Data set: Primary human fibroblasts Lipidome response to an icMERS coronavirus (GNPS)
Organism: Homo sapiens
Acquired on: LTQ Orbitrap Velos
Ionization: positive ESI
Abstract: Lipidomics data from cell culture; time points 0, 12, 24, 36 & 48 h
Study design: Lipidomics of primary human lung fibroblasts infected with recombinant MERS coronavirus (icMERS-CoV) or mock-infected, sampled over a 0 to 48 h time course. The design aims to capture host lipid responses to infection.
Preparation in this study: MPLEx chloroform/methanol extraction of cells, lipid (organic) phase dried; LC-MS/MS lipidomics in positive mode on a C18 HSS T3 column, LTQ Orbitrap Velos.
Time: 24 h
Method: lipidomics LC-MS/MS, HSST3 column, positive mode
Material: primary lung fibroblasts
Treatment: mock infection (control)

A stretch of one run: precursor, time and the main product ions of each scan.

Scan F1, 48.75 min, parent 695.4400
[363.210]=0.05; [419.259]=0.16; [475.381]=0.20; [583.395]=0.12; [621.536]=0.03; [639.453]=1.00; [647.534]=0.42; [661.577]=0.04; [677.559]=0.06

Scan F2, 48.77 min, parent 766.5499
[184.054]=1.00; [336.399]=0.06; [354.426]=0.06; [355.435]=0.05; [372.360]=0.16; [373.435]=0.15; [625.616]=0.59; [679.662]=0.29; [707.393]=0.66; [708.774]=0.10; [734.834]=0.06; [748.080]=0.08; [748.782]=0.21; [749.628]=0.57

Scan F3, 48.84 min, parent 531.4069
[111.049]=0.05; [167.072]=0.04; [185.137]=0.04; [273.178]=0.39; [291.174]=0.32; [345.241]=1.00; [475.374]=0.09; [512.533]=0.06; [513.483]=0.67

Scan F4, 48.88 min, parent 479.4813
[109.015]=0.25; [111.107]=0.17; [123.055]=0.23; [125.082]=0.21; [137.076]=0.21; [139.076]=0.15; [151.090]=0.41; [165.162]=0.21; [179.130]=0.21; [193.146]=0.38; [423.352]=0.39; [443.476]=0.44; [460.499]=0.18; [461.462]=1.00

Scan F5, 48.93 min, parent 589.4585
[461.521]=0.06; [477.585]=0.06; [515.738]=0.09; [527.695]=0.05; [529.674]=0.15; [531.633]=0.28; [532.778]=0.06; [533.591]=0.12; [545.637]=0.06; [553.608]=0.13; [557.618]=0.06; [570.568]=0.15; [571.615]=1.00; [572.671]=0.05

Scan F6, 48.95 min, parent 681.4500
[184.073]=0.08; [250.252]=0.11; [251.255]=0.05; [262.252]=1.00; [263.256]=0.56; [264.268]=0.04; [280.263]=0.11; [281.266]=0.07; [497.271]=0.04; [512.263]=0.08; [513.267]=0.16; [568.322]=0.03; [569.329]=0.09; [625.389]=0.03

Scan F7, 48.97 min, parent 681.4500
[262.227]=0.12; [263.244]=0.03; [500.552]=0.16; [501.558]=0.09; [518.566]=0.05; [519.654]=0.03; [568.442]=0.06; [569.406]=0.13; [609.575]=0.05; [623.650]=0.03; [624.555]=0.25; [625.461]=1.00; [626.083]=0.04; [663.693]=0.04

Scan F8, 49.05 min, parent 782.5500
[184.002]=1.00; [185.032]=0.24; [186.005]=0.08; [207.972]=0.04; [575.626]=0.04; [597.678]=0.10; [599.693]=0.04; [641.609]=0.17; [695.638]=0.12; [723.587]=0.30; [724.641]=0.03; [764.646]=0.10; [765.577]=0.05

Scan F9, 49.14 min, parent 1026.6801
[101.010]=0.05; [106.891]=0.07; [133.085]=0.12; [184.071]=0.12; [227.200]=1.00; [228.203]=0.27; [255.231]=0.60; [256.235]=0.14; [283.262]=0.23; [284.269]=0.06; [514.989]=0.05; [672.437]=0.06; [788.385]=0.07; [849.523]=0.06

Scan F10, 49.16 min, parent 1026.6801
[227.231]=0.25; [255.213]=0.09; [256.284]=0.07; [283.333]=0.14; [521.619]=0.10; [756.463]=0.06; [818.795]=0.06; [836.466]=0.06; [864.552]=0.13; [903.711]=0.11; [968.841]=0.11; [994.748]=0.08; [1008.771]=1.00; [1009.854]=0.48

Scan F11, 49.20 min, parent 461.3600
[85.121]=0.18; [99.106]=0.21; [113.138]=0.06; [141.111]=0.58; [148.996]=0.08; [155.111]=0.50; [288.095]=0.05; [289.138]=1.00; [301.903]=0.04; [303.170]=0.96; [307.221]=0.27; [321.281]=0.18; [403.350]=0.04; [443.474]=0.16

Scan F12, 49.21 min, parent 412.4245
[282.339]=0.06; [301.196]=0.06; [352.432]=0.06; [366.427]=0.03; [370.397]=0.05; [376.462]=0.03; [377.361]=0.04; [394.418]=1.00; [395.311]=0.24

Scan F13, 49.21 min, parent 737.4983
[146.982]=0.12; [184.073]=0.84; [185.077]=0.09; [552.501]=0.04; [554.489]=1.00; [678.481]=0.38

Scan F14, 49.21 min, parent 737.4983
[552.594]=0.15; [554.676]=0.04; [596.579]=0.16; [677.650]=0.06; [678.600]=1.00; [679.602]=0.06; [718.906]=0.03; [719.667]=0.11

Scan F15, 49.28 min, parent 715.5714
[184.018]=1.00; [531.512]=0.03; [532.566]=0.03; [655.504]=0.25; [656.611]=0.24; [697.662]=0.18

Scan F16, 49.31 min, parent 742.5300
[184.013]=1.00; [682.566]=0.04; [683.529]=0.58; [684.663]=0.03; [697.436]=0.03; [724.697]=0.11; [725.718]=0.07

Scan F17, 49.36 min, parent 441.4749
[189.139]=0.10; [203.175]=0.09; [231.179]=0.63; [269.281]=0.20; [273.308]=0.37; [287.294]=0.15; [311.340]=0.09; [357.432]=0.16; [381.286]=0.13; [383.370]=0.10; [384.330]=0.11; [395.470]=0.15; [423.406]=1.00; [424.403]=0.39

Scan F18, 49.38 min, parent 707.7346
[184.073]=1.00; [185.077]=0.16; [186.077]=0.13; [227.200]=0.05; [354.373]=0.15; [355.376]=0.18

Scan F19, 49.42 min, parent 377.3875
[191.247]=0.16; [359.408]=1.00

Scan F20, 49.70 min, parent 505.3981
[95.086]=0.47; [106.926]=0.30; [108.045]=0.54; [108.850]=0.33; [109.101]=1.00; [111.116]=0.39; [123.117]=0.72; [137.133]=0.46; [228.272]=0.26; [281.030]=0.34; [480.394]=0.34; [482.570]=0.30; [487.510]=0.61

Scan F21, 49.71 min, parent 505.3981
[195.206]=0.05; [283.060]=0.05; [403.454]=0.05; [433.463]=0.06; [445.524]=0.08; [447.486]=0.13; [448.740]=0.05; [449.530]=0.12; [461.533]=0.05; [469.565]=0.10; [473.557]=0.10; [486.766]=0.05; [487.536]=1.00; [488.443]=0.07

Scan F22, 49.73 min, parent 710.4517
[92.929]=0.05; [120.966]=0.17; [164.008]=0.26; [184.073]=1.00; [185.077]=0.14; [283.266]=0.07; [309.280]=0.08; [383.454]=0.05; [416.729]=0.06; [547.470]=0.20; [569.452]=0.22; [600.020]=0.05; [636.220]=0.05; [647.417]=0.12

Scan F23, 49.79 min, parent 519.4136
[281.188]=0.04; [355.386]=0.03; [377.442]=0.04; [393.278]=0.03; [459.491]=0.08; [461.472]=0.07; [462.740]=0.03; [463.479]=0.14; [473.523]=0.05; [483.583]=0.08; [487.574]=0.13; [500.574]=0.05; [501.539]=1.00; [502.461]=0.12

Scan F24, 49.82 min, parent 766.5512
[184.085]=0.15; [375.295]=0.04; [579.679]=0.03; [581.679]=0.06; [625.585]=0.47; [647.508]=0.21; [679.503]=1.00; [707.635]=0.05; [708.733]=0.05; [720.642]=0.16; [747.856]=0.03; [748.668]=0.20; [749.588]=0.30

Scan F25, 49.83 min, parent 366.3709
[170.189]=0.11; [184.136]=0.20; [198.185]=0.34; [212.200]=0.47; [226.194]=0.63; [240.224]=0.84; [254.254]=0.94; [268.288]=1.00; [282.308]=0.97; [296.291]=0.95; [310.336]=0.82; [324.380]=0.15; [348.345]=0.15; [349.395]=0.08

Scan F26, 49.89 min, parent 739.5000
[184.047]=0.07; [597.555]=0.07; [598.613]=0.80; [641.559]=0.08; [648.541]=0.09; [679.545]=0.08; [680.592]=0.37; [681.648]=0.19; [720.896]=0.06; [721.849]=0.22; [722.481]=1.00

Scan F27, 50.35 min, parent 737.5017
[184.073]=1.00; [185.076]=0.17; [186.077]=0.05; [639.439]=0.24

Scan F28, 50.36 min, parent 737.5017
[184.063]=0.37; [551.578]=0.17; [552.571]=0.98; [596.657]=0.11; [639.494]=1.00; [661.679]=0.14; [677.552]=0.10; [678.690]=0.10; [679.567]=0.55; [681.500]=0.18; [705.771]=0.16; [718.829]=0.25; [719.686]=0.97; [720.569]=0.19

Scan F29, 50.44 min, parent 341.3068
[81.107]=0.14; [83.099]=0.11; [85.099]=0.08; [95.071]=0.26; [97.068]=0.23; [109.075]=0.19; [111.070]=0.18; [123.146]=0.17; [125.094]=0.06; [137.076]=0.19; [267.291]=0.60; [281.229]=0.07; [285.253]=1.00; [323.278]=0.25

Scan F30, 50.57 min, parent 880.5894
[184.076]=1.00; [524.141]=0.06; [603.795]=0.09; [613.737]=0.08; [614.661]=0.13; [625.634]=0.72; [786.928]=0.06; [793.694]=0.05; [804.734]=0.06; [845.001]=0.05; [848.651]=0.12; [862.086]=0.08; [862.870]=0.36; [863.750]=0.11

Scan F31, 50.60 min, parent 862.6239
[520.596]=0.33; [538.564]=0.09; [677.723]=0.10; [731.697]=0.14; [844.781]=1.00

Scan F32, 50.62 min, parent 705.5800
[184.073]=1.00; [185.077]=0.26; [186.077]=0.11

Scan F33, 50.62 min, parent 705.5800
[184.040]=1.00; [185.014]=0.28; [186.041]=0.08; [686.676]=0.08; [687.657]=0.13

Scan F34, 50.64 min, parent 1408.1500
[686.702]=0.03; [703.687]=0.69; [704.685]=1.00; [705.664]=0.40; [718.757]=0.03; [886.741]=0.39; [887.757]=0.68; [888.719]=0.41

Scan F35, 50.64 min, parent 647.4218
[479.234]=0.14; [535.297]=0.77; [591.359]=1.00; [647.422]=0.62

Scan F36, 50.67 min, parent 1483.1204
[703.740]=0.47; [780.713]=0.84; [794.721]=0.07; [963.769]=1.00; [964.606]=0.03

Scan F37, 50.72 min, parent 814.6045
[184.062]=0.07; [627.730]=0.10; [628.726]=0.16; [629.664]=1.00; [630.705]=0.03; [673.649]=0.10; [754.739]=0.03; [755.669]=0.07; [756.711]=0.03; [796.878]=0.16

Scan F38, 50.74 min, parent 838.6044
[106.976]=0.04; [135.091]=0.09; [145.101]=0.07; [184.073]=0.63; [228.134]=0.05; [233.068]=1.00; [309.280]=0.09; [318.836]=0.04; [333.062]=0.05; [450.734]=0.05; [645.276]=0.04; [654.544]=0.23; [698.517]=0.09

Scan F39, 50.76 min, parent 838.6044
[607.728]=0.03; [627.730]=0.03; [652.685]=0.11; [653.690]=0.17; [654.664]=1.00; [655.456]=0.03; [698.647]=0.27; [781.672]=0.04; [807.799]=0.04; [821.768]=0.08

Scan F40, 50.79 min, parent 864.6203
[520.533]=0.08; [521.663]=0.15; [522.645]=0.12; [539.710]=0.05; [540.599]=0.11; [679.803]=0.34; [725.851]=0.04; [733.733]=0.06; [780.720]=0.04; [788.884]=0.04; [804.812]=0.05; [806.674]=0.19; [846.742]=1.00; [847.669]=0.13

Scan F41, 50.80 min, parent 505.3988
[223.151]=0.05; [281.042]=0.05; [283.126]=0.07; [389.354]=0.09; [403.495]=0.05; [445.498]=0.09; [447.533]=0.14; [449.464]=0.18; [469.382]=0.11; [470.304]=0.05; [473.555]=0.51; [475.550]=1.00; [477.664]=0.06; [488.527]=0.15

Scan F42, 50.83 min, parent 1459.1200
[703.676]=0.53; [717.682]=0.04; [756.655]=0.79; [770.678]=0.09; [939.712]=1.00

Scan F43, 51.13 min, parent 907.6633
[364.322]=0.08; [365.287]=0.04; [647.580]=0.06; [652.664]=0.12; [720.594]=0.17; [721.605]=0.49; [722.609]=0.06; [817.702]=0.27; [831.735]=0.07; [848.903]=0.09; [849.734]=1.00; [871.615]=0.04; [875.836]=0.15; [889.588]=0.16

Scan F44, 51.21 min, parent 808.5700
[184.044]=1.00; [185.022]=0.22; [186.015]=0.09; [227.184]=0.11; [255.238]=0.11; [283.266]=0.20

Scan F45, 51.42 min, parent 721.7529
[184.073]=1.00; [185.077]=0.24; [186.077]=0.16

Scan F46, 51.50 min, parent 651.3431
[277.262]=0.07; [295.278]=0.67; [321.982]=0.37; [594.482]=0.07; [595.423]=0.10; [632.878]=0.12; [634.256]=1.00

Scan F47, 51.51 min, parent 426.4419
[370.350]=0.04; [384.420]=0.04; [391.343]=0.03; [396.439]=0.05; [408.467]=1.00; [409.428]=0.13

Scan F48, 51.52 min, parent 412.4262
[270.295]=0.08; [300.317]=0.74; [301.237]=0.25; [352.350]=0.11; [354.372]=0.07; [356.389]=0.08; [357.363]=0.05; [370.339]=0.16; [376.454]=0.05; [377.447]=0.10; [384.431]=0.21; [393.753]=0.06; [394.425]=1.00; [395.431]=0.81

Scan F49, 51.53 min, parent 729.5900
[184.051]=1.00; [376.413]=0.09; [545.535]=0.03; [546.652]=0.03; [669.593]=0.36; [670.566]=0.31; [671.647]=0.03; [711.830]=0.14

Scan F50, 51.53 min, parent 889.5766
[95.086]=0.05; [184.073]=0.54; [233.068]=1.00; [235.084]=0.09; [247.084]=0.04; [263.077]=0.04; [265.094]=0.19; [289.251]=0.05; [341.303]=0.05; [345.281]=0.06; [578.506]=0.04; [625.520]=0.07; [629.543]=0.03; [706.532]=0.04

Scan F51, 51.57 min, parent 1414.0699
[706.700]=0.73; [707.675]=1.00; [708.661]=0.34; [720.699]=0.11; [721.715]=0.14; [722.701]=0.05; [889.803]=0.04; [890.778]=0.06; [1355.268]=0.03

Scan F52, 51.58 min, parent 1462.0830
[706.628]=0.79; [720.670]=0.11; [756.646]=1.00; [770.686]=0.13; [889.713]=0.04; [939.689]=0.06; [1403.202]=0.05

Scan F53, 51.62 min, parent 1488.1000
[706.671]=0.81; [707.679]=0.12; [720.667]=0.11; [732.745]=0.04; [744.683]=0.08; [756.795]=0.05; [757.691]=0.04; [780.692]=0.10; [781.745]=0.14; [782.704]=1.00; [796.735]=0.14; [889.714]=0.06; [965.804]=0.07; [1429.309]=0.07

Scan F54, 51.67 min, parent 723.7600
[102.091]=0.58; [123.117]=0.17; [128.107]=0.04; [171.080]=0.15; [184.073]=0.41; [184.169]=0.13; [185.076]=0.07; [202.107]=0.05; [283.263]=0.15; [302.196]=0.14; [340.321]=1.00; [366.336]=0.05; [623.498]=0.05

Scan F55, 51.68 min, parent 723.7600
[184.045]=0.13; [302.161]=0.15; [340.320]=0.60; [341.299]=0.12; [368.419]=0.52; [369.413]=1.00; [370.407]=0.53; [467.412]=0.21; [582.669]=0.35; [623.607]=0.23; [629.507]=0.19; [667.527]=0.30; [705.740]=0.43; [706.685]=0.34

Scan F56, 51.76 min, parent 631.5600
[271.309]=0.10; [290.313]=0.16; [343.407]=0.09; [345.376]=0.31; [346.370]=0.56; [347.387]=0.31; [557.731]=0.18; [571.706]=0.11; [573.629]=0.16; [575.699]=0.10; [595.797]=0.09; [599.747]=0.10; [613.699]=1.00; [614.755]=0.10

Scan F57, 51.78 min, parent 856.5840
[184.011]=1.00; [184.863]=0.04; [246.092]=0.05; [590.684]=0.04; [601.636]=0.14; [673.675]=0.04; [769.601]=0.10; [796.700]=0.06; [797.695]=0.13; [798.733]=0.04; [824.667]=0.06; [837.959]=0.04; [838.838]=0.13

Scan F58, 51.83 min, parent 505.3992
[343.209]=0.03; [418.355]=0.06; [445.519]=0.08; [446.888]=0.03; [449.415]=0.21; [459.527]=0.06; [473.565]=0.67; [475.516]=0.58; [476.577]=0.05; [486.937]=0.08; [487.580]=1.00; [497.047]=0.07

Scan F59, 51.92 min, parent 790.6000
[184.073]=1.00; [207.053]=0.13; [605.542]=0.11; [649.518]=0.17

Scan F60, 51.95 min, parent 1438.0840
[706.640]=0.93; [707.590]=0.04; [720.682]=0.14; [731.867]=0.04; [732.684]=1.00; [733.622]=0.03; [746.696]=0.13; [889.707]=0.06; [915.764]=0.08; [1379.157]=0.05

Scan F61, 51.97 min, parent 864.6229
[540.628]=0.32; [609.674]=0.06; [679.700]=0.25; [702.675]=0.04; [723.694]=0.03; [732.727]=0.16; [733.712]=1.00; [806.753]=0.05; [832.840]=0.05; [846.713]=0.09

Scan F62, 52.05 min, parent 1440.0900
[706.667]=0.77; [707.661]=0.82; [708.630]=0.22; [720.629]=0.11; [721.684]=0.12; [732.652]=0.75; [733.664]=1.00; [734.656]=0.27; [746.640]=0.10; [747.686]=0.14; [748.687]=0.05; [890.811]=0.07; [916.770]=0.08; [1380.220]=0.05

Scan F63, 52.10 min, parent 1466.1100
[732.744]=0.85; [733.689]=1.00; [734.660]=0.28; [746.697]=0.11; [747.682]=0.16; [748.736]=0.04; [915.744]=0.05; [916.790]=0.06; [1406.229]=0.04

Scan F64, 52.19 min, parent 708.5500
[184.073]=1.00; [185.077]=0.25; [186.078]=0.11

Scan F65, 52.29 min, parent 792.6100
[146.981]=0.16; [184.073]=1.00; [185.076]=0.04; [587.502]=0.06; [609.484]=0.26; [651.526]=0.03; [733.476]=0.14

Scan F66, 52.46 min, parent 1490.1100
[732.682]=1.00; [733.693]=0.18; [734.700]=0.03; [746.701]=0.15; [756.656]=0.15; [757.738]=0.18; [758.714]=1.00; [772.731]=0.15; [783.729]=0.04; [915.835]=0.06; [941.797]=0.06; [1431.253]=0.06

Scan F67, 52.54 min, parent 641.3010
[267.297]=0.51; [340.038]=0.22; [368.455]=0.05; [623.049]=0.12; [624.288]=1.00

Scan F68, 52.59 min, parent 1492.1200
[732.742]=0.83; [733.706]=0.85; [734.688]=0.20; [746.744]=0.12; [747.722]=0.13; [758.729]=0.77; [759.706]=1.00; [760.704]=0.28; [772.735]=0.11; [773.735]=0.14; [916.776]=0.06; [941.849]=0.05; [942.830]=0.06; [1432.214]=0.08

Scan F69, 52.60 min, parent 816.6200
[184.015]=0.09; [629.653]=0.12; [630.674]=0.20; [631.635]=1.00; [633.590]=0.04; [675.714]=0.04; [757.566]=0.24; [798.792]=0.06; [799.767]=0.04

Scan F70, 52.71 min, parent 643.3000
[249.303]=0.03; [267.290]=0.42; [268.288]=0.15; [340.077]=0.06; [341.082]=0.06; [342.079]=0.16; [624.875]=0.14; [625.860]=0.22; [626.469]=1.00

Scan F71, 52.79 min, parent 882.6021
[184.067]=0.70; [308.253]=0.08; [605.816]=0.08; [625.927]=0.14; [626.779]=0.23; [627.672]=1.00; [765.858]=0.06; [807.862]=0.08; [822.767]=0.13; [823.752]=0.15; [824.746]=0.07; [850.863]=0.08; [864.667]=0.20; [865.898]=0.08

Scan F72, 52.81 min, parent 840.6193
[653.679]=0.08; [654.728]=0.12; [655.667]=1.00; [656.501]=0.04; [699.667]=0.45; [781.591]=0.03; [782.666]=0.04; [822.850]=0.06

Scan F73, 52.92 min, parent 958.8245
[309.343]=0.04; [383.323]=0.14; [390.274]=0.23; [631.564]=0.06; [772.587]=1.00; [773.716]=0.18; [788.712]=0.04; [888.801]=0.04; [899.010]=0.06; [900.733]=0.04; [926.951]=0.09; [927.915]=0.04; [940.912]=0.21; [941.851]=0.12

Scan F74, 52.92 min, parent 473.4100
[132.087]=0.34; [134.993]=0.31; [136.015]=0.10; [137.014]=0.09; [247.101]=0.11; [248.157]=0.23; [249.140]=0.17; [342.425]=0.76; [356.426]=0.05; [359.270]=0.19; [360.360]=0.82; [361.297]=1.00; [417.275]=0.16; [455.528]=0.11

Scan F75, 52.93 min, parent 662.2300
[184.058]=0.08; [227.211]=0.08; [255.262]=0.09; [307.293]=0.36; [377.373]=0.13; [405.364]=0.09; [521.524]=0.08; [533.439]=0.16; [549.440]=0.08; [604.605]=0.08; [605.469]=1.00; [606.439]=0.70; [643.689]=0.35; [644.754]=0.54

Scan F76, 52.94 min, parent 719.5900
[184.022]=1.00; [184.998]=0.32; [185.976]=0.12; [663.670]=0.03; [700.750]=0.03; [701.663]=0.22

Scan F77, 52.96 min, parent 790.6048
[184.062]=0.27; [227.220]=0.05; [309.323]=0.08; [524.445]=0.04; [603.684]=0.07; [604.715]=0.08; [605.654]=1.00; [649.632]=0.93; [732.709]=0.88; [772.835]=0.03

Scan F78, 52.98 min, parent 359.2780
[114.874]=0.31; [145.887]=0.30; [163.148]=0.50; [191.177]=0.35; [217.238]=0.30; [218.113]=0.32; [225.749]=0.34; [251.048]=1.00; [260.115]=0.37; [263.103]=0.53; [352.411]=0.30

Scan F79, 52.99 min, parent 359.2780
[89.094]=0.29; [135.006]=1.00; [191.207]=0.24; [201.196]=0.18; [219.128]=0.16; [243.206]=0.12; [247.138]=1.00; [269.123]=0.11; [275.157]=0.14; [283.268]=0.20; [301.288]=0.18; [323.253]=0.16; [342.356]=0.32; [350.378]=0.15

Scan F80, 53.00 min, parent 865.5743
[610.689]=0.05; [680.700]=0.17; [732.631]=0.04; [733.679]=0.37; [734.655]=1.00; [833.757]=0.05; [847.880]=0.05

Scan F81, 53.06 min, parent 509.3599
[397.183]=0.07; [435.355]=0.05; [449.539]=0.08; [451.554]=0.12; [453.335]=0.38; [462.730]=0.11; [463.550]=0.05; [473.662]=0.08; [475.731]=0.06; [477.582]=0.11; [481.696]=0.05; [490.589]=0.45; [491.529]=1.00; [492.590]=0.13

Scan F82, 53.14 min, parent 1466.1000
[706.693]=0.08; [707.737]=0.08; [732.697]=0.86; [733.705]=1.00; [734.694]=0.29; [746.704]=0.11; [747.705]=0.15; [748.728]=0.05; [758.722]=0.09; [759.749]=0.12; [760.733]=0.04; [915.864]=0.04; [916.786]=0.07; [1406.234]=0.04

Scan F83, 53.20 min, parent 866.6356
[233.057]=0.30; [235.131]=0.04; [307.317]=0.05; [483.502]=0.14; [539.507]=0.05; [557.475]=0.14; [599.433]=0.11; [635.635]=0.19; [682.718]=0.26; [783.711]=0.04; [809.743]=0.10; [811.812]=0.06; [835.699]=1.00; [849.936]=0.11

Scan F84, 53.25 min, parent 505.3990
[123.124]=0.03; [165.179]=0.03; [445.434]=0.03; [446.481]=0.06; [449.493]=0.32; [469.538]=0.06; [473.580]=0.08; [486.947]=0.07; [487.584]=1.00; [488.575]=0.07; [496.970]=0.07

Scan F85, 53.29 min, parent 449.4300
[225.167]=0.16; [239.190]=0.17; [253.212]=0.17; [267.229]=0.20; [281.244]=0.23; [295.275]=0.22; [309.283]=0.26; [323.300]=0.28; [337.321]=0.17; [351.357]=0.18; [365.360]=0.26; [379.369]=0.18; [403.454]=0.14; [431.473]=1.00

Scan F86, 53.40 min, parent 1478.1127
[719.877]=0.03; [720.686]=0.80; [732.671]=0.06; [734.708]=0.10; [746.703]=0.08; [758.708]=1.00; [759.832]=0.03; [760.731]=0.03; [772.698]=0.13; [903.733]=0.04; [941.750]=0.06; [1419.354]=0.06

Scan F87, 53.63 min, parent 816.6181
[184.110]=0.06; [629.771]=0.10; [630.680]=0.09; [631.780]=1.00; [675.643]=0.44; [756.822]=0.04; [757.920]=0.05; [758.812]=0.21; [798.740]=0.07; [799.848]=0.04

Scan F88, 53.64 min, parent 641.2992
[267.268]=0.42; [309.321]=0.09; [340.005]=0.19; [420.238]=0.05; [421.310]=0.03; [528.289]=0.04; [529.410]=0.03; [583.528]=0.08; [584.451]=0.44; [585.430]=0.62; [594.615]=0.05; [622.578]=0.14; [624.175]=1.00

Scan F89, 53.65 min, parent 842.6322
[184.065]=0.04; [655.728]=0.13; [656.748]=0.21; [657.702]=1.00; [783.656]=0.11; [784.767]=0.05; [824.850]=0.07

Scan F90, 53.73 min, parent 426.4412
[98.964]=0.22; [102.091]=0.31; [105.014]=0.23; [106.910]=0.22; [109.101]=0.39; [150.096]=0.25; [247.858]=0.23; [249.912]=0.22; [259.204]=0.60; [300.325]=0.54; [329.300]=0.23; [354.359]=0.21; [396.420]=1.00; [408.417]=0.55

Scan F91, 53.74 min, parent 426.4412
[259.190]=0.50; [286.775]=0.06; [311.338]=0.05; [313.281]=0.06; [354.428]=0.11; [368.339]=0.08; [390.391]=0.07; [391.467]=0.05; [396.470]=0.26; [398.466]=0.08; [408.436]=0.78; [409.424]=1.00; [410.328]=0.05; [418.109]=0.05
